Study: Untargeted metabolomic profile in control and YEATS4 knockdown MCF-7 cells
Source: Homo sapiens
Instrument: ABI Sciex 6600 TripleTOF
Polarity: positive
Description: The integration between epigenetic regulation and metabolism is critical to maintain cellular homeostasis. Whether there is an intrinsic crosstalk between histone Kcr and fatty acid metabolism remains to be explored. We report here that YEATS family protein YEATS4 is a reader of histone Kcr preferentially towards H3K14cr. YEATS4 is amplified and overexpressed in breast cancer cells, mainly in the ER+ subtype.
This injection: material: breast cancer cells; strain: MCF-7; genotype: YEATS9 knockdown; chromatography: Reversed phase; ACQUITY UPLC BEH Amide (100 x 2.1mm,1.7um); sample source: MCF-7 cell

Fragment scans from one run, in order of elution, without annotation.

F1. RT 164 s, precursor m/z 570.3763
60.0828 3
104.1095 45
136.0639 5
184.0795 100
185.0839 5
186.0775 3
258.1095 3
511.3066 7
520.2914 3
539.9773 3
550.3331 7
552.3691 9
568.3574 23
570.3727 70

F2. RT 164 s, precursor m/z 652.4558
53.9678 8
94.0178 8
104.1095 25
119.1008 8
184.0834 42
246.9017 17
282.0071 8
340.0371 17
469.3817 8
511.3002 8
552.3658 17
570.3795 57
591.2183 17
652.4519 100

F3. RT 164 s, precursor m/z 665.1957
136.0672 60
138.9330 20
143.9216 20
144.9266 20
173.0256 20
229.8262 20
232.1780 20
289.1150 20
398.0990 40
439.1567 40
512.1332 80
530.1404 100
609.4437 40
652.4627 40

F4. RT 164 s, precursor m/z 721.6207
86.0976 8
124.0875 8
162.8999 8
184.0795 100
191.1341 8
212.7738 8
255.7869 8
258.0553 8
268.1189 8
342.0589 8
343.0083 8
345.0284 8
347.0048 8
512.1490 16

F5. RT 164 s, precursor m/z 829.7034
87.9474 17
126.0079 17
170.9669 17
184.0815 100
186.1254 34
190.9865 17
239.1419 17
252.9895 17
330.7946 17
342.8938 17
389.7257 17
406.4933 17
574.4244 34
721.6205 34

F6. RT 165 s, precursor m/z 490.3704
83.0912 50
109.8949 50
146.9741 50
159.1602 50
176.8248 50
234.2297 50
240.9448 50
241.2154 50
241.8707 50
242.0477 50
243.2912 50
243.7540 50
243.9471 100
244.2062 50

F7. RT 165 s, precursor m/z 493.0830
53.9534 14
59.9859 14
71.0086 14
99.0994 14
116.1106 14
136.0672 100
184.0795 41
185.0820 27
239.9903 14
244.0327 14
247.1602 14
253.9740 14
412.0060 27
490.3643 27

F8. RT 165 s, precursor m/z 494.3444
86.0976 2
184.0795 100

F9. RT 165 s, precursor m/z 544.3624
86.0989 4
104.1109 40
136.0656 7
137.0690 2
184.0815 100
408.1554 2
409.1469 7
485.2799 6
526.3516 7
544.3655 41

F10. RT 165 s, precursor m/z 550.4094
86.0976 5
104.1095 66
184.0795 77
258.1185 2
367.3318 2
532.4014 14
544.3655 4
550.4089 100

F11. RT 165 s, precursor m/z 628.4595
86.0989 3
104.1095 70
105.1128 5
125.0034 2
184.0815 51
258.1117 2
262.0553 3
362.0981 5
367.3398 3
445.4018 3
532.4014 6
550.4122 56
610.4468 13
628.4636 100

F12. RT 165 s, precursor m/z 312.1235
99.0252 2
129.0439 2
136.0672 100
141.0430 2

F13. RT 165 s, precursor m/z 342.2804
69.0634 9
85.0303 100
91.0384 9
96.0908 9
97.0659 9
133.0935 9
136.0639 67
163.1583 17
185.2120 9
223.2249 9
237.8961 9
239.8335 17
252.1898 9
342.2850 17

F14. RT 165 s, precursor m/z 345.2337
56.0514 57
85.0316 30
99.0308 20
133.1016 30
136.0688 20
158.0664 20
186.1753 20
210.1885 100
227.1559 20
265.2363 30
282.2077 30
300.2141 50
328.2078 30
345.2320 30

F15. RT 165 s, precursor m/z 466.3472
44.0496 2
56.0493 1
60.0828 1
86.0976 9
104.1095 34
125.0018 2
166.0685 2
181.0300 4
184.0795 8
240.1144 9
294.3212 3
312.3314 2
392.3018 1
466.3509 100

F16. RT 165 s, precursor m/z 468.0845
81.0718 3
86.0989 5
105.1142 3
125.0050 3
136.0639 59
147.0883 3
153.8177 3
184.0795 100
219.0202 3
271.2831 3
278.9872 3
327.3122 5
466.3448 26
468.0885 5

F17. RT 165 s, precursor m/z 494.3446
184.0795 100

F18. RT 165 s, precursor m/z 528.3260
86.1002 3
104.1066 3
136.0688 4
184.0795 100
387.2990 9
476.3494 3
494.3620 3

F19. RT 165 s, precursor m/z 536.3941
86.1002 3
104.1095 70
136.0656 2
147.0678 2
149.0498 2
184.0795 100
221.0883 3
281.0591 9
341.0355 4
387.3101 2
415.0438 5
503.1185 4
518.3824 15
536.3974 61

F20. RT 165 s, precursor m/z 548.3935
60.0828 2
74.0957 2
86.0989 7
104.1109 92
105.1099 2
108.1385 2
184.0795 97
258.1297 4
284.1161 7
326.9818 4
530.3798 19
536.3909 21
546.7222 4
548.3961 100

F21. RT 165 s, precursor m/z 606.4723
41.0532 10
57.0872 5
104.1081 99
125.0034 10
175.1301 5
182.0582 5
184.0757 100
239.2875 10
346.2773 10
530.3863 21
548.3895 45
588.4808 21
591.6625 10
604.6307 10

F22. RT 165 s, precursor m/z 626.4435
86.1002 3
104.1095 45
184.0814 51
258.1252 3
288.0692 3
362.0901 7
443.3871 2
606.4809 11
608.4379 12
626.4428 100

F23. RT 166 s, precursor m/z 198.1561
67.0634 33
69.0727 100
74.9352 100
79.0623 33
83.0515 33
86.0585 33
93.0745 67
98.9777 100
107.0946 33
110.0983 33
111.0900 33
115.9607 33
123.0844 33
125.9858 33

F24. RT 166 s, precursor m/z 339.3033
55.0375 33
67.0519 33
69.0704 100
81.0769 33
83.0873 100
95.0864 100
98.9777 33
101.0634 33
107.0873 33
109.1051 33
136.0639 67
154.0879 33
173.0644 33
178.0716 33

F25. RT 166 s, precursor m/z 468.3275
86.0989 3
136.0639 28
184.0776 100
258.1207 3
327.3020 3

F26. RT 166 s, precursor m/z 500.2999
44.0524 6
59.0524 6
82.9490 13
86.1028 6
91.0572 13
93.0704 13
107.0844 13
136.0737 19
161.1432 13
173.1384 13
184.0814 65
185.1355 13
327.3020 13
359.2743 100

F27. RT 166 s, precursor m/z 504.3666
40.9380 4
43.0056 4
109.1066 8
121.1014 8
151.0553 17
164.0085 8
184.0795 8
339.0840 8
359.2663 12
363.2998 100
384.1029 8
412.0801 8
445.2534 8
504.3676 48

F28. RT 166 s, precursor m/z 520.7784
104.1109 17
125.0066 4
136.0672 5
184.0795 100
185.0838 5
258.1185 4
339.3066 4
363.3052 4
502.3433 4
503.3518 5
504.3770 5

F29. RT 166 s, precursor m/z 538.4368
50.0513 7
86.0963 11
104.1109 91
105.1157 7
125.0034 7
147.0695 22
184.0814 100
185.0819 11
186.0851 7
281.0638 7
283.0606 11
417.0504 14
505.1348 7
520.3875 14

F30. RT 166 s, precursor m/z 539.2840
51.9015 15
80.9466 29
86.0963 44
104.1095 100
105.1186 15
133.9867 15
136.0557 15
143.9874 15
184.0833 58
283.0606 29
284.0688 44
287.1421 29
520.3875 29
521.3946 44

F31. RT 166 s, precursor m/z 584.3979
44.0505 31
62.0629 16
104.1081 47
137.0213 16
184.0833 31
210.1966 16
236.0874 16
247.2065 16
268.1142 16
289.1771 16
443.3723 100
470.6949 31
526.2966 31
539.4450 31

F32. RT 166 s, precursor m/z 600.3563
40.0634 2
54.0494 2
60.0708 2
83.0463 2
104.1109 88
105.1128 4
182.0981 4
184.0795 57
262.0621 100
268.1119 4
339.3092 9
362.0927 4
582.4043 21
598.4917 4

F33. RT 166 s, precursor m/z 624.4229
86.0976 14
104.1095 100
133.0902 7
136.0656 21
151.0778 7
184.0776 35
207.0523 7
221.0904 7
262.0598 28
362.1008 14
405.4993 14
600.4255 77
606.4290 14
624.4219 46

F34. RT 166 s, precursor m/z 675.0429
71.1010 12
136.0672 12
148.0700 6
184.0795 100
214.9359 6
341.2094 6
369.4465 6
519.5895 6
525.3138 6
559.2806 6
573.7407 6
620.8240 6
624.4008 6
658.1540 6

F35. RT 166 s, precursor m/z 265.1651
56.0514 10
70.0279 5
72.0820 10
82.0326 10
88.9360 5
103.0568 15
114.0392 10
117.0955 5
118.0708 5
120.0813 82
136.0656 100
148.0683 10
196.9778 19
223.9898 40

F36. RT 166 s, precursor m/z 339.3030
43.0535 25
55.0563 25
57.0713 75
67.0530 25
69.0704 100
71.0868 25
77.0410 25
83.0886 50
95.0851 75
97.1033 50
109.1037 50
120.0906 50
121.1123 50
136.0656 50

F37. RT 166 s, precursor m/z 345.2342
56.0503 57
67.0553 12
83.0886 12
86.0989 18
90.0462 12
113.0449 18
210.1987 100
248.2151 18
265.1745 54
282.1912 44
300.2043 43
310.2015 24
328.2027 30
345.2294 37

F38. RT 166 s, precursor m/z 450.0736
83.0886 7
97.0313 4
104.1124 7
115.1450 4
119.0410 4
136.0639 100
137.0624 4
157.0644 4
167.8299 4
195.9731 4
210.1864 4
219.8383 4
282.2006 11
328.2053 7

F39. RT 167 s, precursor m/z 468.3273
86.0963 3
125.0034 2
136.0623 11
184.0795 100

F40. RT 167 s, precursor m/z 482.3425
57.0713 4
60.0806 3
71.0856 4
81.0731 6
85.1042 3
86.1015 4
95.0878 4
97.1033 3
184.0738 100
285.2899 6
339.3040 78
340.3092 6
341.3159 86
480.3575 16

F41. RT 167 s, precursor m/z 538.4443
62.0596 10
86.0963 10
104.1081 100
136.0688 15
147.0712 10
184.0795 82
186.0851 10
281.0615 10
282.0637 10
283.0559 15
341.3263 42
417.0562 19
505.1285 15
520.3970 15

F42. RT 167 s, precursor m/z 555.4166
104.1109 4
184.0814 100
419.2747 4
458.2287 4
538.4108 8
555.4086 6

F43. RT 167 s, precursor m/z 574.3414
86.0859 7
98.0125 7
104.1081 34
126.9356 7
136.0672 14
137.0559 7
182.0848 7
184.0814 64
184.9768 7
185.8456 7
244.0502 14
262.0530 100
556.4094 14
574.3367 75

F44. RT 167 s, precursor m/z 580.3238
54.0494 5
55.9935 5
61.0365 5
95.0892 5
104.1081 100
184.0814 25
186.0813 10
242.0346 10
262.0598 15
505.2959 10
522.3802 15
562.3158 10
562.4491 10
574.4209 10

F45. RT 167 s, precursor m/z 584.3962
44.0515 53
62.0618 36
67.0622 18
79.0573 18
104.1124 53
268.1188 36
323.0395 36
443.3664 100
522.3706 36
524.3028 36
526.3224 36
566.3722 36
580.4388 36
584.3969 36

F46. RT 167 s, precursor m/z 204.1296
43.0545 2
44.0515 6
45.0382 2
57.0575 2
69.0739 8
86.0989 100
133.0513 2
158.1247 3

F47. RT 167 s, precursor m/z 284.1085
86.0976 6
89.0633 2
136.0656 100
148.0734 2
164.0571 2
266.0907 4

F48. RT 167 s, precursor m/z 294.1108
99.0238 4
113.0449 4
115.0183 3
136.0656 100

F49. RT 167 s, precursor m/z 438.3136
44.0505 37
62.0629 7
70.0667 7
73.0241 7
85.1016 7
104.1095 14
113.0389 14
123.9310 14
136.0656 100
155.0122 14
266.2971 99
284.3080 57
364.2782 14
420.2970 27

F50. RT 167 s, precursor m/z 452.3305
60.0654 2
69.0704 2
71.0738 2
86.0976 13
104.1095 29
125.0097 4
181.0357 4
184.0795 8
240.1078 4
266.2879 6
280.3104 6
284.3057 4
420.2941 4
452.3273 100

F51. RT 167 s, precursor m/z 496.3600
86.0989 3
104.1109 35
184.0814 100
478.3513 5
496.3607 22

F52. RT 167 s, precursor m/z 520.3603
86.0976 2
104.1095 21
136.0656 3
184.0795 100
502.3433 4
510.3758 5
520.3650 16

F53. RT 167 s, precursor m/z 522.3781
86.0976 3
104.1095 70
184.0814 100
504.3676 13
522.3770 81

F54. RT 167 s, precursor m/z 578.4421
104.1095 28
184.0795 47
504.3707 14
522.3738 100

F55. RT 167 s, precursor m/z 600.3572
86.1015 3
104.1095 48
105.1128 4
182.0999 3
184.0776 27
185.0858 4
186.0851 2
262.0621 52
339.2963 10
344.0892 5
362.0927 6
578.4429 7
582.4043 7
600.3566 100

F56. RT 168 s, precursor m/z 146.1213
41.9987 2
43.0203 18
51.0243 2
51.9217 3
53.0611 2
60.0828 3
71.0631 3
72.0462 3
87.0456 100
93.0609 3
97.8553 3
117.0605 3
118.0677 3
119.0732 3

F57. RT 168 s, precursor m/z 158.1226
41.0397 23
43.0185 11
44.0533 23
45.0325 11
46.0301 23
55.0146 11
69.0715 34
74.9327 34
77.0435 34
86.1002 23
87.0469 23
103.0639 23
130.0692 100
131.0729 34

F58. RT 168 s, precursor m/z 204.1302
44.0496 5
45.0344 5
69.0704 6
86.0976 100
158.1229 4

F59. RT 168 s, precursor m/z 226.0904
45.0373 3
50.9210 3
53.0385 6
57.0713 3
69.0470 9
86.0989 42
94.0437 6
95.0289 14
96.0522 6
97.0299 6
112.0549 100
120.0613 6
123.0595 6
158.1282 6

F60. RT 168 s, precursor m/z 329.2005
98.9846 100
107.0466 12
112.0534 35
117.8449 12
163.1475 12
168.0921 12
173.0718 12
174.1013 24
180.0707 12
180.1914 12
186.8374 12
208.1762 24
266.1640 91
284.1777 93

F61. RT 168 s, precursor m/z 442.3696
60.0860 11
69.0715 11
83.0886 6
85.0290 45
85.9620 6
95.0823 6
103.0425 11
111.0855 11
145.0517 17
235.2653 11
245.2350 11
266.1594 11
324.7466 11
442.3697 100

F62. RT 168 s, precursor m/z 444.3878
85.0329 60
87.0378 20
128.1068 20
136.0606 20
145.0500 40
146.0249 20
184.0738 20
209.1547 20
243.9514 20
245.2350 20
265.2568 20
340.1355 20
442.3756 60
444.3938 100

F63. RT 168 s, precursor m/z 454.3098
44.0487 11
57.0745 6
67.0553 11
87.0548 17
95.0878 11
116.0394 11
133.0643 88
136.0639 11
173.0588 11
247.2440 11
294.2995 11
313.2858 100
322.2896 11
444.3938 17

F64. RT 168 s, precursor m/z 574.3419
42.9144 3
59.9304 3
60.0817 3
86.0989 6
104.1080 25
136.0655 6
182.0847 8
184.0757 26
262.0621 100
313.2808 16
457.2965 6
556.3264 6
572.6740 6
574.3433 75

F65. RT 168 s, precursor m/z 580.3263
60.0850 7
100.9631 7
104.1123 100
125.0002 7
136.0672 22
169.0081 7
184.0814 15
242.0258 15
262.0666 29
488.3216 15
522.3705 29
537.3025 15
562.3024 15
574.3366 53

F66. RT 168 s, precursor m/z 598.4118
60.0839 2
86.0989 3
104.1095 59
136.0655 2
184.0776 62
258.1139 3
262.0598 3
266.1067 1
308.7774 1
344.0840 2
362.1007 2
580.4015 11
598.4125 100

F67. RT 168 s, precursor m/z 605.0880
104.1080 24
114.0122 4
136.0655 7
184.0833 24
258.1139 4
262.0962 4
267.3071 4
298.0871 4
318.7144 4
330.2580 4
343.3180 4
362.0954 4
580.4015 15
598.4091 100

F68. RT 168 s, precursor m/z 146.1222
43.0194 52
60.0817 4
87.0469 100

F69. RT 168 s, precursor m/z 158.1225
41.0397 21
43.0176 21
44.0543 21
45.0373 21
53.0355 10
54.0350 10
57.0554 10
69.0739 56
74.9327 21
86.0976 59
87.0456 100
103.0596 21
130.0692 70
131.0713 21

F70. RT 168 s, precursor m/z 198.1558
43.0637 6
44.0086 6
55.0552 12
56.0146 6
62.9161 12
67.0576 6
69.0715 12
71.0193 6
74.9315 100
77.0373 6
79.0586 6
98.9804 12
107.0873 12
111.0366 12

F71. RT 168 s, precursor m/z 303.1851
97.0133 38
113.0419 18
121.1045 31
132.0158 18
135.1180 24
137.0476 18
145.1076 24
163.1116 18
182.1587 100
223.1219 31
240.1535 97
257.1687 18
258.1613 49
286.1546 18

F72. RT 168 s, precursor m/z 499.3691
60.0806 9
86.0976 9
104.1066 50
105.1128 18
106.1093 9
178.0622 9
182.1587 9
184.0776 100
185.0819 58
186.0851 87
187.0872 14
240.1513 9
422.2815 9
481.3528 23

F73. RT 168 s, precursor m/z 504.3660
44.0505 7
86.0976 22
120.9715 15
136.0672 15
151.0518 15
311.0734 15
339.0788 15
361.2828 37
363.3078 55
384.0836 22
443.1947 15
445.3097 15
487.1236 15
504.3675 100

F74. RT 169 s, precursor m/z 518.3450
86.1002 14
104.1095 100
136.0655 7
146.9843 7
184.0814 100
185.0781 7
313.2883 7
327.2943 7
381.3205 7
459.2731 48
492.3610 35
500.3231 10
510.3662 92
518.3440 25

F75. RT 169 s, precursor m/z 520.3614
86.1002 6
104.1123 68
136.0688 6
184.0814 100
258.1184 2
268.1142 5
337.2929 2
502.3495 13
520.3617 61

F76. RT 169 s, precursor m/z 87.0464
42.0351 21
43.0185 100
48.9006 21
51.9339 21
52.8964 21
57.0480 21
58.9941 21
61.9987 21
64.0819 21
72.9749 21
73.9711 21
79.9734 21
82.9606 21
87.0430 25

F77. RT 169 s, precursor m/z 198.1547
40.9731 5
55.0188 5
57.0735 11
61.8915 5
69.0704 11
71.0572 11
74.9327 100
79.0536 5
81.0756 5
85.0407 5
91.0599 5
93.0718 5
98.9819 16
107.9048 11

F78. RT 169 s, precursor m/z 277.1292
74.9352 5
118.0693 9
130.0725 41
132.0853 59
142.0680 7
144.0886 15
146.0606 25
159.0964 100
160.0800 9
168.0922 5
170.0676 21
185.1087 7
188.0804 32
231.1213 24

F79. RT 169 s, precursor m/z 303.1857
86.0064 8
97.0175 14
132.0143 11
135.1197 11
137.0460 10
159.0982 10
163.1170 8
182.1588 59
212.1552 8
223.1220 25
240.1492 100
257.1778 13
258.1682 25
286.1547 14

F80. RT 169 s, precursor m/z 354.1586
130.0693 71
150.0569 88
152.0744 69
163.0901 100
181.1019 41
207.0827 52
225.0912 63
240.1558 68
249.1105 52
267.1211 41
275.1252 80
281.1416 52
292.1529 52
310.1595 41

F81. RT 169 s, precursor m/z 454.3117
55.0573 2
57.0713 3
71.0880 6
81.0718 3
83.0873 2
85.1055 6
87.0561 3
95.0905 2
99.1189 2
133.0627 10
257.2612 4
282.2951 3
294.2923 4
313.2834 100

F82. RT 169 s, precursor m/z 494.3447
86.0963 2
104.1095 11
184.0795 100
476.3341 2
494.3433 7

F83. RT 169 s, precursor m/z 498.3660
86.0976 4
104.1095 47
105.1143 13
106.1137 4
184.0795 100
185.0820 24
186.0833 18
476.3372 3
480.3545 13
494.3496 9
498.3667 43

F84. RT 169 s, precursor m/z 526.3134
44.0505 10
95.0878 8
104.1124 34
105.1114 8
107.0859 6
136.0688 10
184.0757 20
185.0800 10
186.0833 10
354.2917 6
361.2936 13
385.2882 100
483.2728 8
508.3871 8

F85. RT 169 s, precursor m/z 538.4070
44.0505 7
86.0950 7
104.1066 99
184.0795 92
212.8230 7
223.0779 7
281.0662 7
283.0606 10
328.9721 7
355.3400 7
385.2910 17
520.4036 20
526.4031 10
538.4108 100

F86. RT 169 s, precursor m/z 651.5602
67.0576 3
69.0704 3
81.0693 3
85.9986 3
104.1066 7
111.1226 7
117.0742 7
119.1023 7
184.0872 7
340.0319 7
341.3211 7
520.3875 7
538.4207 22
651.5692 100

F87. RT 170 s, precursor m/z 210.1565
59.0556 13
67.0542 26
69.0704 13
69.9397 13
70.0679 13
74.9340 100
77.0386 26
80.9428 13
81.0718 26
88.0767 13
100.0811 13
107.0510 13
115.9638 13
135.0478 40

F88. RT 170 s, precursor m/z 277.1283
88.0411 4
118.0693 6
130.0677 41
132.0837 21
144.0835 7
146.0657 35
159.0964 100
168.0867 6
169.0812 7
170.0658 16
185.1106 4
187.0911 4
188.0766 42
231.1192 17

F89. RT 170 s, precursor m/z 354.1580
130.0661 60
132.0837 30
150.0604 96
152.0744 100
159.1017 43
163.0919 37
188.0804 22
207.0847 22
225.0976 86
263.1234 37
267.1234 37
275.1275 67
281.1393 91
293.1386 44

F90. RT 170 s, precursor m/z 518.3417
86.0976 11
104.1095 57
136.0672 5
137.0509 5
146.9861 11
159.0751 5
184.0815 73
268.1096 5
313.2859 13
341.3159 17
459.2672 100
464.3349 5
482.3494 13
518.3474 53

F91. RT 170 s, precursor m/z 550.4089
86.0989 4
104.1095 66
184.0795 73
258.1162 2
459.2612 2
532.3949 12
550.4089 100
